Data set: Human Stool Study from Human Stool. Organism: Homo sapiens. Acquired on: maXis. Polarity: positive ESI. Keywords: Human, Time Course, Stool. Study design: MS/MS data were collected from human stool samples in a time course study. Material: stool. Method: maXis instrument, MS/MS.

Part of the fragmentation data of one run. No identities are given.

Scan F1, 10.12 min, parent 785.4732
BIG PEAKS, >40%: 785.4718
SMALL PEAKS, <10%: 133.0877 184.0765 247.2051 248.2064 292.2323 293.1968 301.2197 319.2337 327.2278 355.2686 369.3061 389.1804 409.2076 417.2463 488.2481 727.4605 783.4975

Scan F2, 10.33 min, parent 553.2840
BIG PEAKS, >40%: 553.2833
MID-SIZE PEAKS, 10-40%: 525.2792 551.3560
SMALL PEAKS, <10%: 165.0925 189.1474 201.1671 406.1746 439.2495 451.2032 453.2588 465.2406 482.2875 495.3597 509.2518 524.2421 526.2982 536.2664 537.3187

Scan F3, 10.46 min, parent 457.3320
BIG PEAKS, >40%: 165.0914 457.3297
MID-SIZE PEAKS, 10-40%: 137.0957 149.0966
SMALL PEAKS, <10%: 95.0851 107.0848 109.0991 135.1167 147.1160 149.1326 161.1323 166.0943 175.1458 187.1483 189.1633 215.1855 261.1865 321.2713

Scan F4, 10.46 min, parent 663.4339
BIG PEAKS, >40%: 663.4337
SMALL PEAKS, <10%: 181.0616 241.1080 323.2582 341.1513 343.1715 345.0932 345.1825 361.2122 363.2524 365.1320 386.0900 391.2825 605.4187 606.4145 643.4471 658.4585 661.4553

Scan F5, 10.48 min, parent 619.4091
BIG PEAKS, >40%: 323.2582 619.4089
SMALL PEAKS, <10%: 201.1654 313.2220 319.2271 320.2266 321.2421 324.2590 345.1500 419.3481 477.9979 540.0068 558.0221 561.4034 562.4053 617.3584

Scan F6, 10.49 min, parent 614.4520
BIG PEAKS, >40%: 103.0405 131.0681 177.1149 327.2349 568.3011
MID-SIZE PEAKS, 10-40%: 95.0873 133.0858 169.1944 191.0946 235.1260 257.2481 263.1840 313.2192 323.2671 375.2423 567.3130 611.2956 614.4518

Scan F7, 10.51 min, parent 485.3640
BIG PEAKS, >40%: 485.3633
MID-SIZE PEAKS, 10-40%: 321.2789
SMALL PEAKS, <10%: 107.0869 147.1319 159.1124 187.0718 189.0984 189.1629 217.1173 254.1510 280.1078 283.7993 295.9278 322.2881 339.2299 441.3370 470.3579 483.3471

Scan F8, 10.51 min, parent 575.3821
BIG PEAKS, >40%: 575.3812
MID-SIZE PEAKS, 10-40%: 517.3746
SMALL PEAKS, <10%: 116.0781 156.0765 159.1151 250.1550 257.0938 259.1690 277.1323 289.1724 311.2241 321.2897 350.9860 465.4348 518.3810 519.3709 558.3664 573.3849

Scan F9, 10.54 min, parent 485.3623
BIG PEAKS, >40%: 485.3641
MID-SIZE PEAKS, 10-40%: 321.2777
SMALL PEAKS, <10%: 165.1263 187.0726 208.8510 211.1148 227.1430 249.0648 279.2313 281.1596 296.0334 300.1826 323.2798 339.2198 410.0534 412.2411 429.3283 483.3505

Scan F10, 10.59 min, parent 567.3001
BIG PEAKS, >40%: 567.2996
SMALL PEAKS, <10%: 106.0545 131.0859 149.0983 159.0427 180.0978 306.2256 449.2609 494.2648 507.2822 508.2852 509.2856 538.2697 539.2708 551.4069 552.2648 565.2950 565.3659

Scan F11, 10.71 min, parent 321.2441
BIG PEAKS, >40%: 321.2412
SMALL PEAKS, <10%: 103.0646 105.0791 133.8218 159.1177 165.0586 173.8408 177.1572 193.1012 201.1667 213.0744 222.1256 235.1042 246.1398 252.1449 303.2376 305.2518 306.2426

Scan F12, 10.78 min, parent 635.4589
BIG PEAKS, >40%: 337.2091 355.2166 373.2280
MID-SIZE PEAKS, 10-40%: 321.2425 328.2321 338.2085 356.2213 635.4598
SMALL PEAKS, <10%: 93.0722 263.1714 281.2478 322.2466 325.2109 335.1261 335.1901 374.2310 564.2758 633.4294

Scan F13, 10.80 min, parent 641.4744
BIG PEAKS, >40%: 343.2219
MID-SIZE PEAKS, 10-40%: 321.2447 341.2101 344.2236 345.2349 564.2770 639.2662
SMALL PEAKS, <10%: 147.1195 155.0705 195.1395 205.0921 327.2340 341.6762 342.9464 359.2402 373.2219 565.2816 639.4669

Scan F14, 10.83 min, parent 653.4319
BIG PEAKS, >40%: 355.1779 371.1895 373.1927
MID-SIZE PEAKS, 10-40%: 199.0264 215.0592 243.0529 284.0935 285.1003 289.0963 299.1132 321.2404 352.1756 353.1790 356.1826 372.1896 375.1838 391.1953 650.3973

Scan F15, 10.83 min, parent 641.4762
BIG PEAKS, >40%: 343.2222
MID-SIZE PEAKS, 10-40%: 321.2430 337.1992 344.2275 345.2355
SMALL PEAKS, <10%: 139.9637 155.0942 289.2020 322.2560 341.2115 341.2499 347.2561 356.2206 377.2267 549.2619 564.2819 565.2746 639.3833

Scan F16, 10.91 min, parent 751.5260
BIG PEAKS, >40%: 377.1318 395.1470 548.2743 578.1578 579.1624 749.2952
MID-SIZE PEAKS, 10-40%: 194.1266 378.1409 396.1529 471.3438 547.2629 580.1641 590.4197 591.4281 592.4337 608.4270 609.4312 751.5282

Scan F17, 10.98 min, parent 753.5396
BIG PEAKS, >40%: 592.4390 593.4395
MID-SIZE PEAKS, 10-40%: 165.0911 610.4487 611.4573
SMALL PEAKS, <10%: 203.1069 328.1550 336.1917 415.2415 425.3430 426.3484 532.4083 592.5261 594.4514 612.4385 717.5156 718.5297 733.5093

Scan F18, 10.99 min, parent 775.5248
BIG PEAKS, >40%: 775.5219
MID-SIZE PEAKS, 10-40%: 471.3451 479.3043
SMALL PEAKS, <10%: 152.0689 179.1138 280.2163 303.0954 313.1991 319.2233 321.2398 336.2501 353.2474 395.1915 415.2543 441.3110 449.2415 479.3396 495.3554

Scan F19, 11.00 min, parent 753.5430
BIG PEAKS, >40%: 592.4386 593.4426
MID-SIZE PEAKS, 10-40%: 594.4449 610.4514 717.5255
SMALL PEAKS, <10%: 151.0783 165.0916 180.1007 219.1373 293.1863 311.1179 328.1564 425.3407 451.2790 595.4447 611.4463 628.4577 718.5247

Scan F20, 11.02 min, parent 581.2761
BIG PEAKS, >40%: 537.2894 538.2881
MID-SIZE PEAKS, 10-40%: 579.2643 581.2705
SMALL PEAKS, <10%: 230.0366 297.1247 301.2644 327.2332 449.2442 450.2464 491.2646 508.2410 519.2584 523.2581 537.3649 539.3004 553.2494 579.3640

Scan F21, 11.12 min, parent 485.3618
BIG PEAKS, >40%: 485.3611
MID-SIZE PEAKS, 10-40%: 131.0856 166.0850 175.1148 187.0372 188.0426 199.1191 211.9962 222.0069 238.1932 319.1913 321.2740 323.1954 344.0587 379.0981 482.3569 482.3832 483.3498

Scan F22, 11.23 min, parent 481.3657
BIG PEAKS, >40%: 149.0946 165.0897 397.3037 461.4264 481.3634
MID-SIZE PEAKS, 10-40%: 95.0892 133.1004 135.1140 161.1315 168.0347 191.0978 212.0740 223.1393 288.1193 319.2667 323.2021 341.1222 466.1525

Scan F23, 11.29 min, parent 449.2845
BIG PEAKS, >40%: 151.0750 449.2857
MID-SIZE PEAKS, 10-40%: 95.0843 135.1185 145.0994 149.0936 163.1521 165.0944 166.0968 175.0746 177.0906 191.1062 203.1814 279.2310 301.2165 306.1901 375.2443 389.2589

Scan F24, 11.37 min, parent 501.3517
BIG PEAKS, >40%: 501.3554
MID-SIZE PEAKS, 10-40%: 107.0800 161.1294 162.0314 167.0030 169.0540 197.0959 204.0887 214.0963 228.1194 277.2177 296.0968 308.2102 320.3814 321.2609 393.3080 482.3392 499.3545

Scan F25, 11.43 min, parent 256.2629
BIG PEAKS, >40%: 256.2623
MID-SIZE PEAKS, 10-40%: 98.0142 102.0923 105.0671 109.1073 113.0583 118.9629 128.0624 131.0785 137.0157 139.8854 142.1443 149.1583 155.0467 159.0043 159.0419 172.1225 207.8784

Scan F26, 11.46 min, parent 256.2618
BIG PEAKS, >40%: 256.2617
MID-SIZE PEAKS, 10-40%: 102.0925 130.1251 135.0773 144.1458 172.1772 233.9047 237.1597
SMALL PEAKS, <10%: 52.8932 97.0953 105.0696 108.9744 133.9776 152.0709 174.8321 189.8712 195.1165 230.9530

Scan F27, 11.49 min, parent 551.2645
BIG PEAKS, >40%: 551.2666
MID-SIZE PEAKS, 10-40%: 119.0860 127.0544 142.0329 148.0872 148.1283 165.0929 197.1264 202.1678 213.1607 236.9884 283.3286 334.2765 395.3169 403.1788 492.1694 523.2712 524.2634

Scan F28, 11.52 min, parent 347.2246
BIG PEAKS, >40%: 104.9996 133.0311 143.0158
MID-SIZE PEAKS, 10-40%: 89.0061 115.0205 161.0275
SMALL PEAKS, <10%: 93.0336 106.0007 116.0257 119.0134 121.1024 133.0591 135.0218 144.0167 145.0151 189.0097 243.1669 287.2437

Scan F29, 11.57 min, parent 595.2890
BIG PEAKS, >40%: 595.2918
MID-SIZE PEAKS, 10-40%: 535.2711 536.2773
SMALL PEAKS, <10%: 248.0855 345.1818 448.2179 449.2397 462.2455 463.2430 467.2792 469.2729 491.2773 491.3065 521.2584 551.2466 567.2532 567.3087 581.2707

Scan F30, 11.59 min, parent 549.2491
BIG PEAKS, >40%: 521.2521 549.2493
MID-SIZE PEAKS, 10-40%: 493.2646 522.2573
SMALL PEAKS, <10%: 293.1757 300.1813 311.1882 419.1922 421.2357 422.2413 433.2009 449.2319 461.1995 492.2202 505.2452 523.2566 531.3009 547.3356

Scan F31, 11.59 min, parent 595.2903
BIG PEAKS, >40%: 535.2670 595.2911
MID-SIZE PEAKS, 10-40%: 180.0973 462.2432 536.2707
SMALL PEAKS, <10%: 313.1921 345.1805 463.2521 465.2695 467.2783 469.2508 469.2881 470.2723 531.2832 537.2658 566.2417 580.2674 593.3905

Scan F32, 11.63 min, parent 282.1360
BIG PEAKS, >40%: 215.1051 222.1147 231.1207 252.1268
MID-SIZE PEAKS, 10-40%: 165.0849 187.0807 191.0647 200.0805 202.0958 207.0896 208.0975 214.0957 216.1127 221.1072 223.1223 229.1225 241.1153 243.1207

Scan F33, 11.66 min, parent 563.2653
BIG PEAKS, >40%: 563.2665
MID-SIZE PEAKS, 10-40%: 311.1942 505.2557 561.4026
SMALL PEAKS, <10%: 135.0774 143.0914 185.1288 228.1433 236.1568 253.0610 259.1197 281.1046 343.2085 459.2680 462.2787 504.2507 561.2545 561.3455

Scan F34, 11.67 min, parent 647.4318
BIG PEAKS, >40%: 647.4338
MID-SIZE PEAKS, 10-40%: 175.1449 278.0732 297.3289 310.1460 321.2362 329.2308 351.2451 589.4150 645.3890 645.4498
SMALL PEAKS, <10%: 173.0258 197.0090 283.0941 293.2505 334.1816 343.2414 440.7071

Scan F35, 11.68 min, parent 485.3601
BIG PEAKS, >40%: 483.3397 485.3558
MID-SIZE PEAKS, 10-40%: 113.0560 119.0815 193.0490 193.1183 236.1138 259.1707 300.1117 304.9971 316.1892 321.2656 337.2695 349.2720 363.9634 368.1887 420.3340 483.3755

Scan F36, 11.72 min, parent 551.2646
BIG PEAKS, >40%: 551.2640
MID-SIZE PEAKS, 10-40%: 523.2678 524.2765
SMALL PEAKS, <10%: 421.2007 423.2521 424.2596 435.2195 449.2377 463.2090 464.2077 478.2510 480.2365 494.2256 495.2747 496.2818 505.2646 525.2783 549.2509

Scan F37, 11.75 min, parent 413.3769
BIG PEAKS, >40%: 149.0952 189.1267
MID-SIZE PEAKS, 10-40%: 150.0994
SMALL PEAKS, <10%: 119.0818 121.1006 163.1112 174.1030 175.1111 188.1190 190.1285 191.1339 203.1430 413.3737

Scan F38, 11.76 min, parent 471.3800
BIG PEAKS, >40%: 471.3788
MID-SIZE PEAKS, 10-40%: 165.0935
SMALL PEAKS, <10%: 102.0676 133.1047 135.0865 143.0057 147.1307 159.1206 171.0366 185.1325 203.9322 204.9383 224.0424 227.1714 238.7724 282.9893 295.1940 405.2426

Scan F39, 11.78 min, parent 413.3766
BIG PEAKS, >40%: 149.0953 189.1262
MID-SIZE PEAKS, 10-40%: 107.0880 161.1290 175.1083 186.1173 355.2474 411.3007
SMALL PEAKS, <10%: 123.1084 138.0621 150.0992 160.0825 174.1073 203.1436 217.1577 220.2029 239.1010 411.2048

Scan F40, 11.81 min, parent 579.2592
BIG PEAKS, >40%: 535.2705 536.2700
MID-SIZE PEAKS, 10-40%: 537.2784
SMALL PEAKS, <10%: 340.1195 365.7209 434.2168 447.2187 461.2322 462.2450 489.2601 501.3720 506.2301 508.2304 517.2606 518.2587 535.3772 535.4214 538.2855

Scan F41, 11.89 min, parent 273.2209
BIG PEAKS, >40%: 273.2227
MID-SIZE PEAKS, 10-40%: 97.0664 111.0796 119.0860 145.1017 149.0908 150.1025 157.1029 161.1306 162.1036 163.1082 173.0948 189.1659 201.1625 210.8826 256.2621 258.1946 271.2837

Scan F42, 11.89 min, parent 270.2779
BIG PEAKS, >40%: 270.2791
MID-SIZE PEAKS, 10-40%: 97.0647 102.0898 109.1009 115.9636 123.1173 124.0852 141.0679 143.0850 145.1020 149.0930 157.9831 161.0989 163.1153 189.1642 201.8737
SMALL PEAKS, <10%: 85.0252 86.9697

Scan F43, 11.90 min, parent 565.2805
BIG PEAKS, >40%: 565.2796
MID-SIZE PEAKS, 10-40%: 135.1180 169.0935 223.1477 247.1413 506.2687 509.2418 562.5025 563.2517 563.3763
SMALL PEAKS, <10%: 148.1184 163.1134 281.1776 325.2148 484.3093 533.2487 536.2539 544.4788

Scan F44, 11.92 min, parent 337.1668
BIG PEAKS, >40%: 130.9994 153.0201 154.9987 156.9913 157.0138 165.0191 167.0331 169.0161 170.9945 174.9886 176.9856 184.9934 185.0085 189.0045 199.0023 199.0218 201.0023 225.0424

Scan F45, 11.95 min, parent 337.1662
BIG PEAKS, >40%: 130.9996 140.9884 142.9988 153.0204 157.0144 164.9936 165.0193 167.0063 167.0373 170.9942 172.9918 174.9897 176.9875 182.9895 185.0107 189.0049 191.0035 199.0220

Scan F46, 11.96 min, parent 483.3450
BIG PEAKS, >40%: 483.3451
SMALL PEAKS, <10%: 45.0517 105.0674 127.9048 129.1013 149.0950 159.1219 171.0782 191.9969 235.8999 321.2799 333.2375 335.2529 465.3306 466.3231 466.3477 467.3414 481.3596

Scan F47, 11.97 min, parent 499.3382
BIG PEAKS, >40%: 499.3383
SMALL PEAKS, <10%: 96.0896 109.1015 119.0911 121.1001 133.0993 137.0939 154.0208 177.1691 185.0080 212.1400 217.2017 238.2443 319.3960 329.3229 461.0626 483.3380 497.3533

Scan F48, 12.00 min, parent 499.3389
BIG PEAKS, >40%: 499.3373
MID-SIZE PEAKS, 10-40%: 119.0849 149.1344 297.0646 481.3428
SMALL PEAKS, <10%: 47.9463 169.0962 170.1225 182.0243 203.1766 229.1046 241.1924 255.0809 255.2175 337.2155 355.3680 383.1900 497.3570

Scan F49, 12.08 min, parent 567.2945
BIG PEAKS, >40%: 567.2924
MID-SIZE PEAKS, 10-40%: 509.2487 535.2665 536.2693 539.2975
SMALL PEAKS, <10%: 185.0076 265.1919 284.2853 297.2596 308.0100 323.1220 341.2528 407.1766 421.5034 466.2534 481.2576 507.2843 565.3700

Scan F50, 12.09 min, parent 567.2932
BIG PEAKS, >40%: 567.2896
MID-SIZE PEAKS, 10-40%: 180.0982 337.2802 388.1669 507.2773 509.2599 535.2695 536.2506 539.2878 565.4020
SMALL PEAKS, <10%: 117.0726 139.0726 145.0959 151.1110 172.7875 181.1267 279.2071 510.2541

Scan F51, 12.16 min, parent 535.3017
BIG PEAKS, >40%: 535.3025
MID-SIZE PEAKS, 10-40%: 119.0850 187.1506 247.1643 311.2205 312.2183
SMALL PEAKS, <10%: 81.0833 171.0153 183.0660 202.9648 248.1647 271.1485 273.1784 281.1568 320.1202 397.3905 491.3140 522.2620

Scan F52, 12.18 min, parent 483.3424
BIG PEAKS, >40%: 483.3415
MID-SIZE PEAKS, 10-40%: 465.3321 466.3348
SMALL PEAKS, <10%: 141.0674 149.0887 171.0739 187.1150 190.1827 190.9950 205.2079 325.1470 335.2512 336.2566 357.2764 422.0457 427.1122 467.3263 481.3654

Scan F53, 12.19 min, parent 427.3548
BIG PEAKS, >40%: 165.0899
MID-SIZE PEAKS, 10-40%: 135.1136 149.0928 159.1144 163.1106 166.0930 175.1476 177.0908 189.1631 191.1036 201.1629 205.1205
SMALL PEAKS, <10%: 149.1320 151.0757 163.0715 173.1270 203.1038 215.1790

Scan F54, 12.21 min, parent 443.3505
BIG PEAKS, >40%: 149.0950 165.0899
MID-SIZE PEAKS, 10-40%: 150.0983 205.1203
SMALL PEAKS, <10%: 105.0705 107.0884 121.0996 137.0940 157.1007 163.1095 166.0915 177.0916 191.1044 203.1052 213.1234 219.1322 245.1561 427.3556

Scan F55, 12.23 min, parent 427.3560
BIG PEAKS, >40%: 165.0905
MID-SIZE PEAKS, 10-40%: 149.0942 166.0928 177.0893 191.1047 205.1215
SMALL PEAKS, <10%: 109.0991 121.1000 133.1023 135.1155 137.0946 159.1140 163.1090 175.1157 203.1056 203.1412 204.1091 233.1543

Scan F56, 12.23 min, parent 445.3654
BIG PEAKS, >40%: 149.0956 165.0903
MID-SIZE PEAKS, 10-40%: 150.0956 163.1125 191.1063 203.1013 205.1205
SMALL PEAKS, <10%: 149.1298 166.0930 175.1098 189.1226 203.1416 204.1083 207.1776 217.1216 219.1334 231.1396 427.3507

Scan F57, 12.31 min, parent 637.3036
BIG PEAKS, >40%: 393.0844 581.2407
MID-SIZE PEAKS, 10-40%: 147.1150 337.0222 525.1774 526.1786 582.2446 637.3007
SMALL PEAKS, <10%: 239.0445 260.9900 327.2325 335.2523 338.0234 394.0882 469.1133 470.1180 527.1847 583.2460

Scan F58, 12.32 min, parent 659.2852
BIG PEAKS, >40%: 659.2818
MID-SIZE PEAKS, 10-40%: 335.2541
SMALL PEAKS, <10%: 93.0676 131.0824 141.1265 175.0050 221.1561 285.0800 335.2960 341.2011 342.2263 343.2203 370.1933 371.2184 581.2422 583.2493 637.3011 639.2981

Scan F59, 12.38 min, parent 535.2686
BIG PEAKS, >40%: 535.2695
SMALL PEAKS, <10%: 311.2119 335.2585 433.2324 434.2474 447.2174 447.2601 448.2549 462.2487 463.2820 464.2874 476.2586 477.2578 492.2501 506.2331 507.2676 508.2718 520.2444

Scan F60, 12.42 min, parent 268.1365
BIG PEAKS, >40%: 216.0966 238.1293
MID-SIZE PEAKS, 10-40%: 131.0829 189.0867 195.0874 195.1172 197.1026 202.0956 203.1045 205.1196 208.0851 209.1008 210.1043 217.1214 223.1023 224.1091 224.1260 225.1385

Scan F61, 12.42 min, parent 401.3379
BIG PEAKS, >40%: 137.0586
MID-SIZE PEAKS, 10-40%: 177.0899 191.1048
SMALL PEAKS, <10%: 109.0649 120.0767 121.0658 129.0669 138.0631 149.0940 150.1052 151.0753 163.0737 164.0874 174.1355 175.9791 178.0950 219.1327 355.1872

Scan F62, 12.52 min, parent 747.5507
BIG PEAKS, >40%: 309.2568 355.2605 357.2782
MID-SIZE PEAKS, 10-40%: 123.1159 147.1144 157.1241 201.1583 215.1783 246.1555 310.2572 319.2378 337.2500 356.2660 358.2821 373.2720 374.2732 391.2758 745.5044

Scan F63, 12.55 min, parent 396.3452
BIG PEAKS, >40%: 116.9691 116.9826 121.1004 132.1013 142.9908 145.0175 154.0213 156.9774 170.9934 173.0089 174.9907 176.9824 187.0271 189.0038 198.9987 199.0216
MID-SIZE PEAKS, 10-40%: 155.0344 185.0084

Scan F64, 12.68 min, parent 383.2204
BIG PEAKS, >40%: 383.2170
MID-SIZE PEAKS, 10-40%: 111.1139 139.0009 154.9877 155.0153 159.9823 171.0273 172.9861 185.0072 186.0134 186.9781 189.0083 191.0005 201.0247 215.0339 222.0836 321.3138 338.3374

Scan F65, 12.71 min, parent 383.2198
BIG PEAKS, >40%: 383.2213
MID-SIZE PEAKS, 10-40%: 167.0317 169.0314 172.9933 176.9829 184.9805 187.0057 190.9991 201.0232 213.0317 219.0295
SMALL PEAKS, <10%: 130.9775 156.9781 169.0023 174.9845 186.9801 203.0217 321.3141

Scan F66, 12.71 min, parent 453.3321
BIG PEAKS, >40%: 453.3348
MID-SIZE PEAKS, 10-40%: 119.0855 121.0981 135.1134 149.0928 149.1279 173.1311 175.1487 176.9473 178.1649 189.1598 194.9626 217.1570 245.1942 263.1624 271.1985 317.2048 417.1015

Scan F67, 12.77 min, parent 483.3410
BIG PEAKS, >40%: 319.2631 483.3412
MID-SIZE PEAKS, 10-40%: 145.1033 166.1037 186.0664 187.0679 190.2425 204.0672 228.1026 307.0014 320.2600 340.1670 350.0057 387.9657 404.9959 439.2885 441.4723 464.3434

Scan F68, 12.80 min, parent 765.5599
BIG PEAKS, >40%: 355.2599 357.2762
MID-SIZE PEAKS, 10-40%: 309.2545 337.2497 356.2628 358.2781 373.2697 729.5358
SMALL PEAKS, <10%: 195.1364 215.1771 243.2087 245.1502 261.1834 275.1979 339.2621 374.2719 730.5409 731.5515

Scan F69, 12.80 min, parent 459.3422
BIG PEAKS, >40%: 165.0885
MID-SIZE PEAKS, 10-40%: 166.0947 177.0895
SMALL PEAKS, <10%: 107.0846 122.0739 137.0954 163.1083 163.1418 164.0837 173.0924 173.1526 187.1133 191.1048 203.1061 205.1277 221.1521 413.3367 414.3434

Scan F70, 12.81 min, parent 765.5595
BIG PEAKS, >40%: 355.2597 357.2750
MID-SIZE PEAKS, 10-40%: 309.2549 337.2498 356.2622 358.2791 373.2704 729.5391 730.5421
SMALL PEAKS, <10%: 163.1451 215.1769 245.1506 247.1660 310.2579 338.2520 339.2631 374.2753 731.5488

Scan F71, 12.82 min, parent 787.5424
BIG PEAKS, >40%: 787.5413
MID-SIZE PEAKS, 10-40%: 395.2502
SMALL PEAKS, <10%: 108.0872 143.0902 357.2764 358.2689 395.0999 396.2495 397.2723 415.2768 429.2905 533.0475 548.3975 698.2564 730.5416 771.5316 772.5344 785.5229

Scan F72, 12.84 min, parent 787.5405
BIG PEAKS, >40%: 787.5424
MID-SIZE PEAKS, 10-40%: 355.2607 496.3099 744.9989
SMALL PEAKS, <10%: 135.1141 229.1992 328.7542 336.7638 357.2830 395.1842 396.3137 397.2686 484.1193 672.7767 699.1862 784.5798 785.3903 785.5018

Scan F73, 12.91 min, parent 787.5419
BIG PEAKS, >40%: 785.5243 787.5364
MID-SIZE PEAKS, 10-40%: 131.1616 164.1446 209.1517 307.1720 329.0214 373.2764 396.2526 486.3925 784.4250
SMALL PEAKS, <10%: 116.0742 131.0706 179.0427 184.0617 346.8665 351.2562 395.2467

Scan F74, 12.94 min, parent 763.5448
BIG PEAKS, >40%: 337.2489 355.2623 356.2676 357.2748 373.2713
MID-SIZE PEAKS, 10-40%: 97.9543 107.0914 123.1186 157.1219 199.0495 261.1819 287.1432 309.2537 310.2630 355.3230 470.1177 727.5217 728.5223
